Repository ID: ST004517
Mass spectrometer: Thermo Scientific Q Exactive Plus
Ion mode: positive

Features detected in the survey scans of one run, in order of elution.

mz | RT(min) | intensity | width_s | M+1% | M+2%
572.835 | 0.69 | 1.2e6 | 4 | - | -
203.034 | 0.69 | 1.2e6 | 3 | - | -
98.975 | 0.69 | 1.2e6 | 4 | - | -
299.003 | 0.69 | 1.1e6 | 3 | - | -
192.061 | 0.69 | 1.1e6 | 4 | - | -
325.951 | 0.69 | 1.1e6 | 2 | - | -
100.529 | 0.69 | 1.1e6 | 3 | - | -
103.551 | 0.69 | 9.4e5 | 4 | - | -
350.427 | 0.69 | 9.0e5 | 3 | - | -
106.963 | 0.69 | 8.9e5 | 3 | - | -
261.970 | 0.69 | 8.1e5 | 3 | - | -
130.965 | 0.69 | 8.0e5 | 2 | - | -
168.010 | 0.69 | 7.8e5 | 3 | - | -
153.948 | 0.69 | 7.8e5 | 7 | - | -
174.025 | 0.69 | 7.5e5 | 3 | - | -
158.012 | 0.69 | 6.6e5 | 3 | - | -
298.187 | 0.69 | 6.3e5 | 6 | - | -
221.149 | 0.69 | 5.6e5 | 4 | - | -
302.936 | 0.69 | 5.6e5 | 4 | - | -
143.048 | 0.69 | 4.7e5 | 4 | - | -
272.142 | 0.70 | 3.2e6 | 3 | - | -
171.149 | 0.70 | 3.2e6 | 4 | - | -
129.576 | 0.70 | 2.4e6 | 2 | - | -
353.168 | 0.70 | 1.9e6 | 3 | - | -
158.165 | 0.70 | 1.7e6 | 2 | - | -
277.140 | 0.70 | 1.6e6 | 3 | - | -
204.134 | 0.70 | 1.5e6 | 2 | - | -
290.207 | 0.70 | 9.3e5 | 3 | - | -
187.056 | 0.70 | 8.3e5 | 6 | - | -
148.110 | 0.71 | 4.0e6 | 2 | - | -
97.028 | 0.71 | 3.8e6 | 4 | - | -
291.155 | 0.71 | 3.6e6 | 2 | - | -
213.098 | 0.71 | 3.6e6 | 3 | - | -
262.140 | 0.71 | 3.1e6 | 6 | - | -
146.583 | 0.71 | 2.8e6 | 2 | - | -
159.113 | 0.71 | 2.6e6 | 3 | - | -
331.135 | 0.71 | 2.6e6 | 2 | - | -
195.603 | 0.71 | 1.9e6 | 2 | - | -
161.128 | 0.71 | 1.9e6 | 3 | - | -
133.097 | 0.71 | 1.8e6 | 2 | - | -
115.039 | 0.71 | 1.8e6 | 2 | - | -
123.594 | 0.71 | 1.5e6 | 2 | - | -
257.124 | 0.71 | 1.4e6 | 2 | - | -
97.424 | 0.71 | 1.3e6 | 2 | - | -
160.084 | 0.71 | 1.3e6 | 4 | - | -
134.058 | 0.71 | 1.2e6 | 2 | - | -
113.107 | 0.71 | 1.1e6 | 2 | - | -
138.581 | 0.71 | 9.8e5 | 5 | - | -
185.069 | 0.72 | 4.1e6 | 3 | - | -
215.088 | 0.72 | 4.1e6 | 3 | - | -
176.116 | 0.72 | 2.3e6 | 4 | - | -
131.573 | 0.72 | 1.9e6 | 4 | - | -
448.203 | 0.72 | 1.1e6 | 3 | - | -
224.132 | 0.72 | 9.1e5 | 3 | - | -
182.092 | 0.72 | 8.1e5 | 4 | - | -
84.911 | 0.73 | 3.9e6 | 3 | - | -
227.115 | 0.73 | 2.8e6 | 4 | - | -
224.605 | 0.73 | 2.4e6 | 4 | - | -
206.595 | 0.73 | 1.6e6 | 5 | - | -
215.600 | 0.73 | 1.5e6 | 5 | - | -
466.214 | 0.75 | 2.9e6 | 4 | 19 | -
179.128 | 0.75 | 1.7e6 | 3 | - | -
143.574 | 0.75 | 9.0e5 | 5 | - | -
628.266 | 0.75 | 8.7e5 | 4 | - | -
303.155 | 0.75 | 7.7e5 | 3 | - | -
488.197 | 0.75 | 5.6e5 | 4 | - | -
106.086 | 0.76 | 3.4e6 | 3 | - | -
241.031 | 0.76 | 2.7e6 | 6 | - | -
90.091 | 0.76 | 2.7e6 | 3 | - | -
87.055 | 0.76 | 2.5e6 | 3 | - | -
122.586 | 0.76 | 2.4e6 | 3 | - | -
107.053 | 0.76 | 2.3e6 | 4 | - | -
142.086 | 0.76 | 2.2e6 | 4 | - | -
202.191 | 0.76 | 1.8e6 | 3 | - | -
286.140 | 0.76 | 1.7e6 | 8 | - | -
190.082 | 0.76 | 1.7e6 | 3 | - | -
99.584 | 0.76 | 1.6e6 | 3 | - | -
110.060 | 0.76 | 6.4e5 | 8 | - | -
324.129 | 0.76 | 6.1e5 | 10 | - | -
163.978 | 0.77 | 4.0e6 | 2 | - | -
207.097 | 0.77 | 3.7e6 | 3 | - | -
231.145 | 0.77 | 3.4e6 | 3 | - | -
115.086 | 0.77 | 3.0e6 | 3 | - | -
265.023 | 0.77 | 2.8e6 | 3 | - | -
234.108 | 0.77 | 2.7e6 | 4 | - | -
295.113 | 0.77 | 2.6e6 | 3 | - | -
90.062 | 0.77 | 2.4e6 | 4 | - | -
221.077 | 0.77 | 2.0e6 | 3 | - | -
243.145 | 0.77 | 1.9e6 | 3 | - | -
248.088 | 0.77 | 1.8e6 | 3 | - | -
242.054 | 0.77 | 1.6e6 | 3 | - | -
208.118 | 0.77 | 1.6e6 | 3 | - | -
337.171 | 0.77 | 1.5e6 | 6 | - | -
383.228 | 0.77 | 1.5e6 | 4 | - | -
323.145 | 0.77 | 1.2e6 | 10 | - | -
303.166 | 0.77 | 1.1e6 | 8 | - | -
252.134 | 0.77 | 1.1e6 | 4 | - | -
338.144 | 0.77 | 1.0e6 | 3 | - | -
192.118 | 0.77 | 1.0e6 | 3 | - | -
270.145 | 0.77 | 1.0e6 | 3 | - | -
